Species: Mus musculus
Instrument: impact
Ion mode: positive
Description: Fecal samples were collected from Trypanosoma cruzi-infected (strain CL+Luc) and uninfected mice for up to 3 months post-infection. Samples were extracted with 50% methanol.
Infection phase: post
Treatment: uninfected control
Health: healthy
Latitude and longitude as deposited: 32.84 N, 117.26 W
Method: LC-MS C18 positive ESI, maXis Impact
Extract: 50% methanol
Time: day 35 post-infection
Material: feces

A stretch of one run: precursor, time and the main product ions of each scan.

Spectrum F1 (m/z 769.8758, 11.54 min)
[117.096 [999], 409.270 [732], 417.267 [632], 446.288 [675], 447.294 [767], 467.309 [663], 475.308 [756], 504.328 [810], 505.336 [650], 533.351 [587], 563.376 [674], 621.419 [613], 679.464 [610], 737.499 [594]]

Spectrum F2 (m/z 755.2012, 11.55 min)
[117.096 [508], 175.137 [466], 424.275 [607], 438.290 [516], 447.294 [513], 453.295 [550], 467.314 [447], 482.315 [537], 511.341 [465], 706.151 [827], 706.487 [999], 706.822 [657], 709.472 [442], 737.509 [550]]

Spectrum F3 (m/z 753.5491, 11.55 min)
[117.096 [667], 175.138 [534], 409.268 [439], 424.276 [473], 438.293 [565], 447.295 [583], 453.296 [472], 467.309 [456], 621.420 [460], 679.462 [489], 706.153 [915], 706.490 [999], 706.817 [719], 737.505 [502]]

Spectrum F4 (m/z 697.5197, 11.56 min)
[117.095 [619], 175.137 [531], 233.179 [555], 380.248 [467], 389.253 [705], 409.269 [766], 438.288 [739], 447.295 [999], 467.311 [925], 467.813 [466], 496.333 [570], 505.337 [605], 525.353 [485], 563.377 [590]]

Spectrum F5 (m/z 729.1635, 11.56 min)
[706.152 [999], 706.488 [999], 706.821 [667], 707.155 [355], 707.491 [152], 707.820 [54], 725.496 [125], 725.831 [82], 726.165 [80], 726.493 [45]]

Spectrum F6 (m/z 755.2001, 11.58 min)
[389.252 [548], 409.270 [555], 424.275 [661], 438.291 [684], 447.293 [550], 453.294 [754], 467.311 [632], 482.316 [646], 496.333 [555], 511.338 [603], 706.153 [800], 706.485 [999], 706.821 [551], 737.502 [545]]

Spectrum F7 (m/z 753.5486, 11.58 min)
[117.096 [725], 157.125 [545], 175.137 [620], 395.252 [640], 419.263 [593], 438.290 [537], 467.310 [598], 482.317 [679], 511.338 [604], 540.355 [593], 706.150 [851], 706.487 [999], 706.822 [790], 737.499 [618]]

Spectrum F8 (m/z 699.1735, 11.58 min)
[117.096 [804], 175.136 [693], 233.178 [453], 380.250 [577], 389.252 [737], 409.267 [594], 438.290 [750], 447.294 [999], 467.310 [781], 496.332 [609], 505.335 [902], 563.374 [664], 621.418 [749], 679.460 [819]]

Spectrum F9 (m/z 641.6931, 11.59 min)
[389.246 [587], 402.262 [599], 409.265 [662], 431.280 [546], 438.291 [999], 447.285 [841], 467.307 [650], 496.328 [903], 496.836 [549], 505.326 [877], 505.823 [564], 525.349 [716], 563.375 [689], 639.400 [874]]

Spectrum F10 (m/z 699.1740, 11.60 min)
[117.095 [985], 175.137 [692], 233.178 [462], 389.252 [806], 409.269 [865], 438.290 [767], 447.295 [999], 467.312 [671], 496.333 [720], 505.335 [948], 525.354 [481], 563.378 [804], 621.417 [859], 679.461 [848]]

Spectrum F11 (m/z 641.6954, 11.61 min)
[371.246 [544], 389.245 [379], 409.272 [351], 409.766 [355], 438.295 [494], 447.285 [559], 467.311 [999], 496.330 [597], 505.329 [573], 525.348 [569], 525.855 [439], 534.342 [751], 563.373 [646], 639.393 [605]]

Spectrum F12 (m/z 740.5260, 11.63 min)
[117.097 [884], 409.268 [726], 431.283 [681], 433.277 [673], 438.290 [694], 447.294 [739], 460.304 [999], 467.310 [840], 489.321 [826], 496.331 [682], 525.354 [792], 679.456 [913], 721.161 [682], 737.502 [922]]
